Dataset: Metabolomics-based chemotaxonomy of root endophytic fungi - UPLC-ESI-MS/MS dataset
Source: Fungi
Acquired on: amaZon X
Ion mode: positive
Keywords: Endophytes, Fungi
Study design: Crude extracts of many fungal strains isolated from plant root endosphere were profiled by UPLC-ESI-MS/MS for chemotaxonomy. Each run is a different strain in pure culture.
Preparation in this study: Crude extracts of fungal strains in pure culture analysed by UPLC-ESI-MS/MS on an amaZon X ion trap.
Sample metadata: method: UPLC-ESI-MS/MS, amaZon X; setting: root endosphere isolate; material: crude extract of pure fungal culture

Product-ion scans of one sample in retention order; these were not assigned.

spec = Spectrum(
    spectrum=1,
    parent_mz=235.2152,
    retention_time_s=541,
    msms=[(217.040, 999), (189.112, 899), (191.054, 665), (159.055, 326), (173.087, 324), (163.104, 321), (193.019, 243), (149.060, 145), (219.974, 143), (165.125, 116)]
)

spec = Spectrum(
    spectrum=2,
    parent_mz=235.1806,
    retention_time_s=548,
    msms=[(216.996, 999), (189.050, 864), (191.067, 812), (173.049, 259), (163.209, 235), (159.069, 233), (175.923, 177), (174.100, 173), (193.011, 156), (120.996, 150)]
)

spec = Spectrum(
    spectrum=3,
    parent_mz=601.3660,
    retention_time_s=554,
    msms=[(584.116, 999), (367.129, 743), (582.211, 689), (369.070, 386), (418.114, 385), (583.115, 380), (470.098, 328), (447.011, 314), (368.150, 247), (541.109, 247)]
)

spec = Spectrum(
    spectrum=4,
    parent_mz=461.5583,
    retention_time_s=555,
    msms=[(443.273, 999), (444.281, 930), (425.270, 284), (442.185, 238), (426.294, 221), (445.305, 211), (306.137, 141), (418.067, 114), (427.361, 110), (257.045, 95)]
)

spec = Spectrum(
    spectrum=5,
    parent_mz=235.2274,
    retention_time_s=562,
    msms=[(189.052, 999), (217.001, 808), (191.075, 661), (173.112, 542), (159.128, 244), (193.053, 238), (192.036, 159), (163.120, 144), (149.077, 120), (176.086, 118)]
)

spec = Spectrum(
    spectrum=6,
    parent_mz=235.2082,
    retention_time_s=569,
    msms=[(189.063, 999), (217.058, 744), (191.047, 458), (173.022, 425), (159.083, 305), (192.996, 275), (163.100, 192), (220.036, 172), (130.979, 144), (158.041, 137)]
)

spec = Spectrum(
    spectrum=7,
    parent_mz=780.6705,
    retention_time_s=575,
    msms=[(762.291, 999), (763.248, 530), (745.260, 245), (696.198, 175), (764.272, 86), (746.240, 81), (663.199, 68), (515.153, 53), (680.156, 48), (541.248, 45)]
)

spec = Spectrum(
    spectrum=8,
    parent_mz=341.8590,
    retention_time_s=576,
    msms=[(186.209, 999), (155.127, 730), (329.948, 329), (322.280, 187), (323.942, 90), (156.117, 88), (187.183, 73), (323.325, 61), (331.018, 57), (202.099, 52)]
)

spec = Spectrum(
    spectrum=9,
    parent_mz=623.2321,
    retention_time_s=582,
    msms=[(423.228, 999), (569.179, 937), (522.989, 796), (551.170, 774), (369.126, 488), (495.229, 444), (477.209, 360), (522.044, 250), (478.115, 186), (441.193, 179)]
)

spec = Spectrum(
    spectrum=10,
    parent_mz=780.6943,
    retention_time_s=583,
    msms=[(762.288, 999), (763.285, 503), (760.332, 385), (522.052, 316), (761.311, 300), (745.277, 269), (746.274, 154), (696.244, 140), (653.145, 129), (744.282, 123)]
)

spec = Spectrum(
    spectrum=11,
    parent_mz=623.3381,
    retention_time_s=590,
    msms=[(523.038, 999), (522.065, 864), (621.347, 634), (524.012, 186), (423.164, 110), (419.190, 104), (349.097, 102), (469.151, 99), (604.273, 83), (569.198, 73)]
)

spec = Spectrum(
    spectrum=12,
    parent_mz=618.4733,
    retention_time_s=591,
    msms=[(499.343, 999), (600.299, 679), (520.047, 624), (599.331, 514), (601.195, 452), (582.318, 201), (459.200, 195), (500.319, 190), (529.177, 140), (522.010, 131)]
)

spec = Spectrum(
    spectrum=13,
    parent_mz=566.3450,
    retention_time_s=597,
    msms=[(332.095, 999), (333.117, 315), (330.102, 106), (331.131, 83), (548.143, 57), (286.097, 44), (334.092, 40), (284.059, 39), (328.088, 36), (383.027, 31)]
)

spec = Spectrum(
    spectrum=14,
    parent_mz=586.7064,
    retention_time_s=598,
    msms=[(567.131, 999), (335.098, 592), (353.130, 488), (568.155, 400), (333.129, 149), (569.044, 126), (456.942, 119), (336.092, 96), (334.119, 58), (351.104, 55)]
)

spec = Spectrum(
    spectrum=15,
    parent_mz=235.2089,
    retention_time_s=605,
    msms=[(189.077, 999), (217.026, 949), (191.072, 694), (193.000, 320), (173.048, 287), (163.035, 286), (159.043, 241), (131.096, 215), (149.185, 213), (192.043, 178)]
)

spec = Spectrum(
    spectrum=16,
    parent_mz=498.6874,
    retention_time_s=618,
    msms=[(480.337, 999), (481.309, 288), (236.113, 111), (482.337, 97), (479.322, 29)]
)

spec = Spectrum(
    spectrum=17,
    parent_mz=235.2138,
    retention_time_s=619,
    msms=[(189.023, 999), (217.019, 760), (191.040, 470), (173.114, 304), (193.062, 233), (192.029, 200), (135.100, 160), (131.040, 102), (205.009, 98), (163.014, 88)]
)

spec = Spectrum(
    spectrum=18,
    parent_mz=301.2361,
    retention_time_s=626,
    msms=[(244.963, 999), (170.978, 429), (283.196, 379), (291.865, 320), (179.928, 297), (281.054, 283), (254.975, 282), (150.053, 235), (216.991, 211), (280.810, 206)]
)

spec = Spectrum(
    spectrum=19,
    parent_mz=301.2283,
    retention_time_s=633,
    msms=[(245.043, 999), (282.249, 832), (283.193, 754), (271.228, 246), (140.053, 189), (156.866, 177), (213.053, 171), (270.246, 163), (131.115, 159), (189.080, 136)]
)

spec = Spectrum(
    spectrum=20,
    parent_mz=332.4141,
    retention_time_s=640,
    msms=[(240.254, 999), (308.981, 141), (241.278, 134), (329.801, 111), (314.213, 72), (328.035, 68), (328.743, 65), (308.071, 61), (330.895, 55), (312.104, 46)]
)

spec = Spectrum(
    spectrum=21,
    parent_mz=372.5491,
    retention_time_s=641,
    msms=[(354.258, 999), (283.224, 644), (353.249, 421), (355.269, 240), (268.268, 229), (116.123, 188), (300.166, 163), (335.314, 110), (284.207, 103), (330.027, 99)]
)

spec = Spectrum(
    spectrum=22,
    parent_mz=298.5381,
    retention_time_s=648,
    msms=[(183.082, 999), (279.195, 817), (184.147, 331), (280.215, 289), (288.053, 171), (279.986, 132), (278.835, 127), (279.773, 96), (243.147, 91), (187.115, 64)]
)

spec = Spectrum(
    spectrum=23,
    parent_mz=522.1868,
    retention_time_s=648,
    msms=[(507.002, 999), (507.992, 282), (463.065, 125), (479.053, 78), (509.011, 65), (506.072, 35), (464.033, 34), (480.060, 26)]
)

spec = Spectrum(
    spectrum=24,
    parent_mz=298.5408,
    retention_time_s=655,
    msms=[(279.300, 999), (279.020, 738), (183.097, 638), (279.992, 521), (268.209, 268), (180.017, 262), (192.116, 236), (119.896, 151), (281.178, 125), (236.991, 122)]
)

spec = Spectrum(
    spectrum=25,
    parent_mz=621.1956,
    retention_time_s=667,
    msms=[(499.339, 999), (500.331, 479), (619.226, 420), (522.037, 115), (501.321, 95), (539.318, 87), (540.319, 68), (307.129, 62), (585.322, 37), (523.050, 28)]
)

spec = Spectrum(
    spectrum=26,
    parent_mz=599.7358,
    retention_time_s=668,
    msms=[(581.351, 999), (582.350, 756), (546.437, 452), (564.441, 452), (583.343, 270), (580.401, 200), (547.476, 168), (565.440, 161), (415.254, 146), (344.182, 134)]
)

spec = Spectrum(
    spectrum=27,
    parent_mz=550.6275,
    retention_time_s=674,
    msms=[(236.049, 999), (294.074, 114), (237.038, 109), (532.269, 88), (238.028, 63), (504.323, 60), (513.330, 38), (272.078, 35), (522.567, 33), (448.263, 31)]
)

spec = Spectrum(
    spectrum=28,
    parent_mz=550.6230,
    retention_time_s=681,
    msms=[(236.034, 999), (294.092, 182), (533.269, 144), (237.047, 103), (238.094, 96), (532.239, 82), (393.189, 70), (504.319, 58), (171.065, 55), (295.005, 53)]
)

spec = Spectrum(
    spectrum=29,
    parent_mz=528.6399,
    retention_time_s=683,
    msms=[(510.342, 999), (511.348, 624), (273.098, 197), (272.106, 76), (255.070, 63), (512.205, 53), (512.454, 50), (501.368, 45), (172.058, 44), (483.240, 40)]
)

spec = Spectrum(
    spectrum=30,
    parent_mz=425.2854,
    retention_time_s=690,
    msms=[(365.188, 999), (407.269, 988), (408.246, 266), (406.209, 216), (366.175, 160), (405.276, 155), (378.205, 111), (281.063, 105), (423.248, 88), (379.263, 71)]
)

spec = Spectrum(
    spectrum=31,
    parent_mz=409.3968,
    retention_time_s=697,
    msms=[(267.123, 999), (309.178, 450), (213.092, 419), (321.186, 310), (391.247, 252), (295.208, 179), (268.128, 178), (307.221, 137), (265.122, 135), (251.201, 124)]
)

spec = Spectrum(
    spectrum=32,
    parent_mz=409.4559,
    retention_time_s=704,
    msms=[(334.097, 999), (267.106, 839), (335.101, 625), (268.082, 586), (378.119, 572), (391.262, 470), (213.025, 252), (321.114, 238), (251.136, 207), (309.227, 195)]
)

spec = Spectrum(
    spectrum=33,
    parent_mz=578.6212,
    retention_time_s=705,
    msms=[(532.343, 999), (551.320, 370), (533.333, 282), (550.326, 126), (552.286, 87), (534.355, 72), (264.019, 41), (218.061, 35), (560.354, 32), (559.358, 22)]
)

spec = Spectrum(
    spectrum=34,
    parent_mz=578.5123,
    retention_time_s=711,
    msms=[(532.369, 999), (533.333, 474), (551.388, 278), (434.295, 241), (562.473, 208), (559.384, 179), (550.331, 172), (560.461, 145), (560.197, 120), (561.260, 119)]
)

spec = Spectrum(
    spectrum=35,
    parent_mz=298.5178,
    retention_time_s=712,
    msms=[(280.045, 999), (281.201, 535), (180.029, 471), (279.188, 422), (155.118, 354), (191.178, 307), (183.147, 259), (261.164, 228), (125.085, 216), (185.147, 214)]
)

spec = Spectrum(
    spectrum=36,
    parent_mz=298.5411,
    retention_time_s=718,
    msms=[(280.031, 999), (180.073, 370), (278.138, 139), (279.052, 138), (201.084, 126), (256.286, 115), (281.106, 109), (278.710, 75), (152.897, 65), (254.991, 60)]
)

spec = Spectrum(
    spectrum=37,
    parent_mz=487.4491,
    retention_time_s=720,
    msms=[(470.371, 999), (469.194, 299), (410.387, 232), (468.272, 216), (452.370, 125), (427.225, 120), (471.292, 88), (429.283, 81), (462.335, 57), (392.289, 55)]
)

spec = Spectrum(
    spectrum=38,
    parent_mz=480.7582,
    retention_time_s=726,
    msms=[(462.309, 999), (379.301, 896), (465.299, 885), (463.215, 511), (363.237, 466), (474.932, 458), (479.035, 346), (478.083, 325), (355.087, 323), (297.303, 313)]
)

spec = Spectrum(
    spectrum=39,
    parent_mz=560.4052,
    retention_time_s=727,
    msms=[(542.286, 999), (427.256, 970), (391.277, 425), (409.302, 419), (428.300, 284), (393.258, 276), (401.276, 273), (543.298, 266), (381.324, 241), (516.284, 178)]
)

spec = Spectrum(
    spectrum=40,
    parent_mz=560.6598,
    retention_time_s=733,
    msms=[(308.115, 999), (306.124, 270), (406.309, 123), (439.298, 119), (238.025, 115), (252.060, 68), (304.067, 63), (542.208, 62), (354.961, 61), (543.292, 60)]
)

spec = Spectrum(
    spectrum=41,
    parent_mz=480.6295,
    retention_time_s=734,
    msms=[(463.200, 999), (462.218, 901), (325.159, 739), (461.239, 619), (465.375, 565), (226.991, 558), (283.201, 455), (445.252, 439), (398.183, 361), (355.167, 356)]
)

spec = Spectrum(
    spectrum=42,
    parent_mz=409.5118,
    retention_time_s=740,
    msms=[(269.146, 999), (211.136, 626), (391.274, 186), (270.188, 139), (212.105, 118), (267.162, 93), (199.106, 89), (392.294, 78), (225.134, 67), (285.124, 67)]
)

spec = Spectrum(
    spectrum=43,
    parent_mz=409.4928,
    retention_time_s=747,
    msms=[(269.116, 999), (211.133, 811), (391.243, 316), (270.123, 187), (251.133, 144), (285.122, 123), (212.139, 105), (267.082, 94), (187.061, 82), (241.106, 74)]
)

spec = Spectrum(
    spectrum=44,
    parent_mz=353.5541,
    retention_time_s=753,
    msms=[(334.126, 999), (335.144, 337), (296.022, 207), (238.022, 173), (312.210, 150), (331.970, 143), (292.054, 137), (275.053, 133), (165.116, 121), (251.964, 96)]
)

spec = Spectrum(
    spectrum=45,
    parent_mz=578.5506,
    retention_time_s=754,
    msms=[(236.055, 999), (396.229, 836), (532.306, 533), (397.208, 476), (560.393, 411), (478.069, 360), (487.148, 263), (559.312, 255), (562.464, 205), (433.171, 182)]
)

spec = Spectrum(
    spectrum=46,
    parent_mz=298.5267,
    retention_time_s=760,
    msms=[(280.150, 999), (279.105, 708), (180.099, 528), (124.960, 322), (255.177, 262), (249.054, 245), (254.167, 226), (187.033, 219), (237.272, 192), (261.116, 181)]
)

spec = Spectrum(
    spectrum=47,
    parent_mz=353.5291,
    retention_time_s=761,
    msms=[(334.115, 999), (335.261, 852), (331.979, 516), (311.047, 270), (243.176, 233), (335.802, 184), (330.037, 180), (334.842, 161), (336.094, 161), (308.084, 159)]
)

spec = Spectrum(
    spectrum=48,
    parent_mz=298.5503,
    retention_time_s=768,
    msms=[(279.987, 999), (279.209, 963), (180.173, 561), (265.084, 452), (279.779, 442), (197.901, 353), (199.866, 347), (241.304, 336), (142.987, 329), (209.116, 225)]
)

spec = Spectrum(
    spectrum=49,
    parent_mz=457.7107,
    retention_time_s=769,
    msms=[(366.390, 999), (212.236, 248), (367.410, 215), (438.287, 100), (439.310, 84), (270.134, 38), (440.402, 36), (400.401, 35), (312.134, 31), (213.245, 30)]
)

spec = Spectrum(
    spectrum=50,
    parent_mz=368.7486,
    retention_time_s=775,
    msms=[(350.244, 999), (334.209, 829), (294.147, 659), (279.210, 651), (160.022, 615), (311.180, 609), (324.371, 584), (349.240, 565), (228.022, 503), (202.240, 480)]
)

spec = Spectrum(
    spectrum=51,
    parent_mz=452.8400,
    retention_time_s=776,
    msms=[(312.360, 999), (313.360, 213), (310.381, 119), (184.185, 50)]
)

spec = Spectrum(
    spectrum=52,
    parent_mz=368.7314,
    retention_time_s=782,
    msms=[(324.237, 999), (148.980, 417), (169.069, 376), (351.156, 362), (155.103, 322), (197.081, 317), (323.334, 268), (297.100, 259), (354.710, 258), (190.084, 195)]
)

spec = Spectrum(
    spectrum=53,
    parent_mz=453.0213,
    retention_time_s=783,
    msms=[(312.350, 999), (411.177, 316), (413.172, 308), (309.092, 243), (313.305, 157), (325.139, 141), (433.238, 124), (172.184, 118), (295.120, 93), (311.233, 87)]
)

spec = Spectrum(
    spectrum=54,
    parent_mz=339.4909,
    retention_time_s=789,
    msms=[(321.230, 999), (303.257, 439), (213.093, 112), (322.287, 110), (241.135, 105), (255.181, 104), (269.144, 100), (227.158, 87), (177.100, 84), (209.145, 80)]
)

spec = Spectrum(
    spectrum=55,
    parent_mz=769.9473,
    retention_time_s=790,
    msms=[(655.455, 999), (750.410, 807), (751.385, 661), (764.540, 634), (735.367, 634), (515.342, 535), (625.250, 530), (749.495, 515), (609.249, 513), (763.507, 501)]
)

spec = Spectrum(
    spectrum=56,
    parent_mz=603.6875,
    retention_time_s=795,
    msms=[(483.342, 999), (484.356, 261), (523.335, 176), (485.279, 52), (524.374, 48), (499.363, 39), (584.358, 27), (439.373, 26), (500.315, 23), (525.363, 21)]
)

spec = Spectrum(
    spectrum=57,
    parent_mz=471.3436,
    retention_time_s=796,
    msms=[(453.191, 999), (454.192, 561), (411.230, 549), (452.380, 541), (427.239, 411), (329.172, 367), (332.287, 365), (212.981, 357), (356.381, 333), (327.022, 316)]
)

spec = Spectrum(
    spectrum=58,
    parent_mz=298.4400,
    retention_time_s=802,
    msms=[(195.004, 999), (112.984, 882), (281.148, 737), (226.203, 660), (175.053, 656), (250.054, 598), (280.107, 539), (201.021, 526), (189.207, 402), (225.131, 401)]
)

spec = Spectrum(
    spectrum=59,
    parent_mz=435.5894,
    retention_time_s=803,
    msms=[(391.296, 999), (348.147, 828), (417.397, 776), (357.053, 753), (346.309, 567), (252.866, 456), (409.147, 406), (311.084, 402), (417.147, 386), (398.380, 385)]
)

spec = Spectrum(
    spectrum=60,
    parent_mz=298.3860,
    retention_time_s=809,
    msms=[(280.065, 999), (279.171, 849), (180.025, 572), (279.774, 402), (145.049, 399), (268.253, 377), (282.272, 355), (135.178, 340), (213.084, 328), (262.084, 328)]
)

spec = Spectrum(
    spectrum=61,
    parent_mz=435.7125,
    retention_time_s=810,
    msms=[(418.258, 999), (417.247, 845), (419.185, 785), (391.194, 574), (318.150, 551), (416.992, 547), (195.102, 415), (389.178, 414), (419.337, 393), (351.235, 359)]
)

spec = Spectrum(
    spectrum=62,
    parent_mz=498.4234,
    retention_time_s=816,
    msms=[(332.331, 999), (242.221, 708), (360.434, 588), (479.352, 524), (480.373, 371), (478.375, 315), (439.318, 261), (481.193, 223), (478.095, 218), (283.272, 204)]
)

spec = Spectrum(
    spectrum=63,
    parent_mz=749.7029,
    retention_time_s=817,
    msms=[(568.332, 999), (568.795, 688), (567.826, 344), (569.262, 328), (567.382, 136), (743.463, 101), (730.352, 90), (744.471, 90), (732.490, 69), (389.199, 61)]
)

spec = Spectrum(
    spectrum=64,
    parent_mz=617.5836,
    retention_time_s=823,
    msms=[(336.074, 999), (499.357, 163), (599.361, 108), (579.452, 85), (570.971, 81), (573.325, 81), (519.678, 72), (583.172, 67), (337.027, 65), (598.378, 63)]
)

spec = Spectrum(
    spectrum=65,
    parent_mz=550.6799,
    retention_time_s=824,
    msms=[(294.282, 999), (295.264, 199), (300.256, 158), (282.339, 107), (533.377, 65), (532.487, 57), (301.216, 53), (477.298, 42), (419.152, 33), (517.112, 32)]
)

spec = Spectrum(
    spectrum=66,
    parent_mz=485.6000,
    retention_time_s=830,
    msms=[(466.453, 999), (466.265, 912), (483.418, 663), (255.169, 614), (249.209, 606), (440.743, 565), (426.117, 541), (439.305, 461), (183.082, 440), (456.966, 422)]
)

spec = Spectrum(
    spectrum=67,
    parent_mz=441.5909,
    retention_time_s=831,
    msms=[(423.333, 999), (287.236, 600), (247.133, 503), (235.119, 420), (424.453, 373), (233.144, 295), (227.168, 282), (159.133, 254), (177.169, 243), (189.189, 223)]
)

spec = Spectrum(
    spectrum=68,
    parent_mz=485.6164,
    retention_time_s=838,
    msms=[(467.290, 999), (466.380, 980), (443.204, 719), (228.967, 584), (305.116, 539), (442.314, 483), (189.041, 479), (251.052, 476), (458.191, 458), (441.165, 455)]
)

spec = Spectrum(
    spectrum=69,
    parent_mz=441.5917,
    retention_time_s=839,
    msms=[(145.150, 999), (315.077, 990), (369.287, 899), (423.375, 891), (289.053, 573), (216.040, 571), (198.049, 562), (390.328, 554), (422.307, 553), (424.364, 544)]
)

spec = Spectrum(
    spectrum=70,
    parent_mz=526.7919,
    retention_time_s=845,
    msms=[(270.257, 999), (300.281, 199), (271.196, 142), (508.504, 81), (282.161, 74), (509.455, 39), (301.236, 26), (282.337, 25)]
)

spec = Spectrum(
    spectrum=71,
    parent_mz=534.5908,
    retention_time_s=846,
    msms=[(391.280, 999), (425.212, 859), (286.178, 795), (447.325, 581), (514.780, 542), (489.273, 515), (365.147, 511), (475.210, 505), (514.493, 494), (200.178, 457)]
)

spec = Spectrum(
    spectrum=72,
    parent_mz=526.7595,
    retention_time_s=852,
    msms=[(270.264, 999), (300.262, 251), (271.315, 143), (509.353, 117), (282.253, 99), (484.083, 87), (327.187, 80), (508.367, 60), (301.314, 53), (508.569, 45)]
)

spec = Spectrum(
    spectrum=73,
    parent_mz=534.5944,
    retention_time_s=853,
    msms=[(393.292, 999), (405.278, 350), (516.211, 319), (363.157, 274), (394.313, 270), (421.054, 269), (515.424, 242), (421.335, 238), (447.221, 235), (391.258, 230)]
)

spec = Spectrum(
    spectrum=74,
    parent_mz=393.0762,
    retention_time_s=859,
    msms=[(149.000, 999), (279.023, 501), (166.977, 280), (281.103, 234), (260.865, 126), (280.138, 125), (150.021, 85), (268.164, 69), (259.244, 55), (113.052, 53)]
)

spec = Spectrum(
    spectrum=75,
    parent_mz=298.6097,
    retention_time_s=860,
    msms=[(280.069, 999), (178.991, 564), (279.716, 551), (179.972, 364), (130.991, 207), (274.906, 141), (191.176, 125), (241.115, 125), (279.053, 120), (270.304, 102)]
)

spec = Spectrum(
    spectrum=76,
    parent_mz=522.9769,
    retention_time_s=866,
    msms=[(298.320, 999), (270.266, 470), (299.304, 190), (271.270, 96), (268.232, 36), (296.272, 31), (445.148, 23), (269.240, 22)]
)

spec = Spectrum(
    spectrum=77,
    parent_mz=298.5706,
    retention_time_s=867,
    msms=[(179.957, 999), (279.936, 824), (280.201, 653), (268.209, 649), (111.123, 371), (281.078, 352), (239.147, 212), (279.053, 206), (281.344, 200), (270.198, 192)]
)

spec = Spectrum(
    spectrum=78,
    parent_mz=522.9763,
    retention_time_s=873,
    msms=[(298.351, 999), (270.277, 609), (271.208, 189), (465.284, 79), (391.297, 56), (297.122, 54), (239.015, 48), (504.411, 45), (477.294, 43), (485.257, 41)]
)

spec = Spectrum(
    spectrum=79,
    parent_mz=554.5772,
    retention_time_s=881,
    msms=[(298.311, 999), (299.343, 295), (300.276, 185), (282.215, 95), (313.173, 53), (552.703, 51), (537.312, 42), (511.486, 40), (536.398, 33), (301.263, 32)]
)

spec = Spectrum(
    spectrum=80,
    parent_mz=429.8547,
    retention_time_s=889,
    msms=[(411.322, 999), (393.326, 578), (311.334, 326), (412.290, 248), (175.140, 168), (285.137, 143), (271.204, 136), (371.185, 116), (394.453, 115), (215.134, 108)]
)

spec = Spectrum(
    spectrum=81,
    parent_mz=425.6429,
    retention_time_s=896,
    msms=[(407.278, 999), (379.326, 613), (406.227, 477), (356.092, 412), (357.165, 382), (406.996, 364), (365.123, 338), (342.366, 326), (385.704, 298), (383.462, 294)]
)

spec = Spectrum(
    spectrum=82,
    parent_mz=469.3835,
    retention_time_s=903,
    msms=[(451.234, 999), (467.254, 721), (452.287, 302), (422.307, 274), (409.320, 253), (283.182, 227), (423.311, 206), (450.324, 180), (436.293, 170), (421.378, 156)]
)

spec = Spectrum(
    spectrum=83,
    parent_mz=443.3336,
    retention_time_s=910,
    msms=[(315.070, 999), (261.059, 893), (425.308, 713), (424.446, 611), (352.055, 536), (203.030, 507), (385.166, 484), (399.246, 386), (306.896, 331), (441.321, 326)]
)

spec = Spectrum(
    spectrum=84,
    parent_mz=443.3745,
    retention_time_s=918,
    msms=[(261.026, 999), (385.329, 747), (425.316, 618), (424.256, 549), (441.262, 488), (309.152, 448), (247.193, 414), (395.197, 394), (306.835, 391), (367.282, 355)]
)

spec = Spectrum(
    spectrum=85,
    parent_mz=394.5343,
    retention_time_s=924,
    msms=[(134.106, 999), (323.202, 396), (322.214, 296), (135.104, 104), (282.181, 85), (268.137, 77), (324.252, 54), (269.162, 32), (133.087, 28), (252.050, 26)]
)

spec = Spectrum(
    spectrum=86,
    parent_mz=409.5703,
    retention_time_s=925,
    msms=[(284.099, 999), (177.089, 746), (187.057, 652), (296.120, 621), (298.167, 570), (137.014, 562), (149.042, 495), (283.089, 416), (285.143, 408), (189.110, 344)]
)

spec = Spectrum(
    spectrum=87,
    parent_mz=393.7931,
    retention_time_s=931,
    msms=[(268.118, 999), (269.150, 350), (267.143, 201), (335.242, 139), (211.082, 73), (199.071, 67), (270.184, 55), (283.308, 51), (309.127, 50), (375.232, 46)]
)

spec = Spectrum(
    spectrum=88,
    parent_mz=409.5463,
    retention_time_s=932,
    msms=[(284.129, 999), (363.312, 818), (391.304, 629), (285.186, 429), (283.137, 416), (195.075, 330), (137.020, 320), (187.056, 319), (163.076, 276), (177.134, 260)]
)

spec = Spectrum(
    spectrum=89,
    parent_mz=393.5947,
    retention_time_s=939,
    msms=[(268.132, 999), (269.138, 370), (267.161, 199), (335.224, 138), (199.107, 82), (211.105, 82), (375.304, 75), (251.154, 69), (227.122, 67), (134.102, 63)]
)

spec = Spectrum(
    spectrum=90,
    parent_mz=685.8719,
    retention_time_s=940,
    msms=[(680.442, 999), (557.308, 994), (683.349, 869), (515.392, 577), (649.329, 516), (597.146, 495), (489.136, 394), (598.068, 377), (650.992, 319), (615.258, 310)]
)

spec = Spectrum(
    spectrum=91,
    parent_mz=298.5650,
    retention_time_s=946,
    msms=[(212.147, 999), (268.261, 901), (227.022, 896), (159.022, 704), (257.303, 443), (280.052, 148), (188.188, 22)]
)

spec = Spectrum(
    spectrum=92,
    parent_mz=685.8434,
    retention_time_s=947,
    msms=[(429.288, 999), (683.300, 334), (371.238, 330), (387.129, 176), (603.366, 175), (329.135, 170), (683.492, 157), (430.214, 148), (617.346, 119), (557.285, 110)]
)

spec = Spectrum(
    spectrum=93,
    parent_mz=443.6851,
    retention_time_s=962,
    msms=[(427.304, 999), (261.121, 603), (385.251, 509), (247.120, 430), (401.236, 421), (383.241, 400), (299.255, 337), (311.372, 331), (426.450, 282), (306.844, 260)]
)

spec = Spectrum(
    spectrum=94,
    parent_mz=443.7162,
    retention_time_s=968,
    msms=[(261.062, 999), (385.294, 870), (399.124, 646), (409.285, 587), (427.368, 583), (425.213, 492), (397.147, 478), (161.002, 476), (426.361, 432), (427.102, 432)]
)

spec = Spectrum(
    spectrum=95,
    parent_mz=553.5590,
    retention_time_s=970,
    msms=[(519.404, 999), (313.142, 366), (461.340, 182), (551.299, 162), (465.217, 110), (551.605, 97), (535.446, 97), (537.320, 93), (507.310, 87), (327.231, 80)]
)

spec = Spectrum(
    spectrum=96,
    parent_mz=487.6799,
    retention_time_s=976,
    msms=[(305.106, 999), (429.322, 617), (443.262, 460), (264.165, 431), (471.148, 332), (469.241, 320), (441.148, 267), (471.307, 241), (431.241, 213), (426.299, 201)]
)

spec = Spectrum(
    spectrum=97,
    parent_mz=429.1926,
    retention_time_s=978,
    msms=[(311.274, 999), (309.265, 393), (371.242, 146), (301.122, 102), (261.016, 80), (324.305, 75), (411.385, 71), (217.056, 65), (231.233, 62), (410.182, 59)]
)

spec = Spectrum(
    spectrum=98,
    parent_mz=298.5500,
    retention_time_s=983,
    msms=[(255.168, 999), (269.147, 850), (256.209, 596), (268.303, 516), (240.214, 425), (281.111, 60), (202.981, 23)]
)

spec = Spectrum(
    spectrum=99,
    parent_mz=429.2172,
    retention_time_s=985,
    msms=[(311.272, 999), (309.265, 468), (371.235, 331), (301.078, 265), (315.130, 145), (261.026, 135), (411.305, 87), (410.445, 76), (409.304, 70), (385.280, 66)]
)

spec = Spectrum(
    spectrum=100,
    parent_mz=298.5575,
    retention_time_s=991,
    msms=[(211.084, 999), (225.053, 764), (268.117, 550), (240.181, 490), (255.928, 350), (258.084, 284), (192.178, 170), (255.270, 141), (198.991, 111), (256.958, 110)]
)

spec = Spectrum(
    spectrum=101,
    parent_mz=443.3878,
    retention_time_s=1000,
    msms=[(261.067, 999), (306.811, 692), (385.287, 549), (441.334, 522), (383.173, 481), (399.115, 453), (423.397, 442), (374.085, 336), (424.342, 327), (367.300, 314)]
)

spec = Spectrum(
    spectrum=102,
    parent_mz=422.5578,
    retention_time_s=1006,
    msms=[(336.220, 999), (337.241, 377), (134.069, 220), (148.147, 113), (350.244, 86), (351.206, 71), (322.204, 64), (377.278, 60), (338.185, 54), (323.218, 50)]
)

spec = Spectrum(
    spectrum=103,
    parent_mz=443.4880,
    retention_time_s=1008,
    msms=[(261.112, 999), (399.324, 599), (385.261, 530), (427.214, 451), (311.250, 293), (386.111, 254), (345.246, 254), (306.754, 252), (314.986, 247), (383.188, 226)]
)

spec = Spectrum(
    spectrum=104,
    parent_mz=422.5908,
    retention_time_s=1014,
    msms=[(336.255, 999), (337.259, 315), (148.076, 141), (134.083, 138), (350.277, 108), (351.267, 99), (322.161, 69), (338.246, 60), (195.081, 39), (296.213, 32)]
)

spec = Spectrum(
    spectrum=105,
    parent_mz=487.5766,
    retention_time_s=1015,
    msms=[(305.116, 999), (429.295, 948), (441.076, 671), (471.378, 652), (264.106, 597), (265.076, 499), (441.316, 485), (325.044, 405), (468.186, 358), (307.137, 344)]
)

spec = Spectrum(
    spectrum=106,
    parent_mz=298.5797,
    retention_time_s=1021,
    msms=[(220.178, 999), (280.152, 950), (269.334, 257), (279.966, 229), (253.115, 212), (186.178, 207), (281.162, 181), (254.240, 169), (270.333, 159)]
)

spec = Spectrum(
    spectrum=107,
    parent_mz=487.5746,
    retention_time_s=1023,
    msms=[(305.088, 999), (429.281, 538), (485.296, 487), (469.260, 393), (306.084, 275), (264.105, 265), (471.330, 260), (468.412, 253), (217.010, 225), (202.980, 202)]
)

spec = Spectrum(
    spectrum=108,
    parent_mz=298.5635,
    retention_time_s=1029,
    msms=[(268.086, 999), (282.147, 959), (252.834, 878), (280.116, 425), (235.053, 370), (113.112, 364), (100.116, 343), (124.053, 287), (133.960, 280), (279.083, 141)]
)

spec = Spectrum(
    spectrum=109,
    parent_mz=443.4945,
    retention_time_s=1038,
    msms=[(399.188, 999), (261.099, 703), (385.256, 564), (311.228, 488), (427.342, 436), (306.778, 420), (424.290, 385), (425.291, 367), (426.297, 360), (397.295, 359)]
)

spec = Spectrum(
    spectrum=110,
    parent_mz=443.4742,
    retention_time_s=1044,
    msms=[(385.357, 999), (261.064, 915), (427.239, 772), (283.142, 628), (386.241, 508), (345.111, 493), (426.288, 463), (424.183, 458), (301.145, 437), (398.353, 428)]
)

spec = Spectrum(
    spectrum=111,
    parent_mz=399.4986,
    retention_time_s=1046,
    msms=[(299.151, 999), (311.249, 637), (341.167, 514), (296.351, 496), (198.987, 355), (217.044, 269), (199.145, 242), (300.240, 218), (382.345, 217), (147.132, 192)]
)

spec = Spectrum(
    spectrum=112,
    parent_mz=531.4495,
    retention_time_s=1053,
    msms=[(529.410, 999), (349.127, 897), (515.277, 576), (411.302, 430), (362.852, 391), (487.326, 376), (512.299, 328), (485.259, 325), (441.359, 286), (473.242, 271)]
)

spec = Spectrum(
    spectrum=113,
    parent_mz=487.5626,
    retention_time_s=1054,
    msms=[(305.075, 999), (469.131, 779), (485.319, 717), (429.317, 633), (471.280, 622), (315.198, 583), (468.244, 553), (443.260, 462), (442.288, 461), (445.198, 444)]
)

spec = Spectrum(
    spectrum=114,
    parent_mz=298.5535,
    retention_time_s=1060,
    msms=[(133.172, 999), (280.112, 910), (275.771, 738), (199.834, 723), (142.085, 610), (181.991, 609), (250.897, 389), (180.051, 346), (224.083, 310), (276.708, 297)]
)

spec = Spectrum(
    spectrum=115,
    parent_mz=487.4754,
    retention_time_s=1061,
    msms=[(305.152, 999), (264.111, 995), (429.299, 767), (485.315, 754), (441.263, 739), (445.317, 654), (265.198, 605), (437.281, 576), (471.225, 539), (469.180, 490)]
)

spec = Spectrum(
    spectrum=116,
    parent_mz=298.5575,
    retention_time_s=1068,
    msms=[(279.996, 999), (279.747, 880), (279.115, 590), (271.272, 584), (158.163, 543), (276.182, 524), (275.147, 388), (253.178, 371), (228.240, 305), (242.991, 296)]
)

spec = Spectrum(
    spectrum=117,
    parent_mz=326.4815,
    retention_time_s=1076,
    msms=[(186.219, 999), (187.230, 111), (184.148, 100), (308.327, 71), (303.932, 46), (237.022, 42), (282.311, 40), (305.339, 35), (238.869, 33), (214.834, 29)]
)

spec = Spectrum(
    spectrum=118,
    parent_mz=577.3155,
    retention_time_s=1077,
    msms=[(575.312, 999), (455.299, 147), (575.482, 137), (558.380, 89), (557.347, 86), (559.317, 83), (537.243, 82), (495.215, 79), (265.298, 64), (554.500, 63)]
)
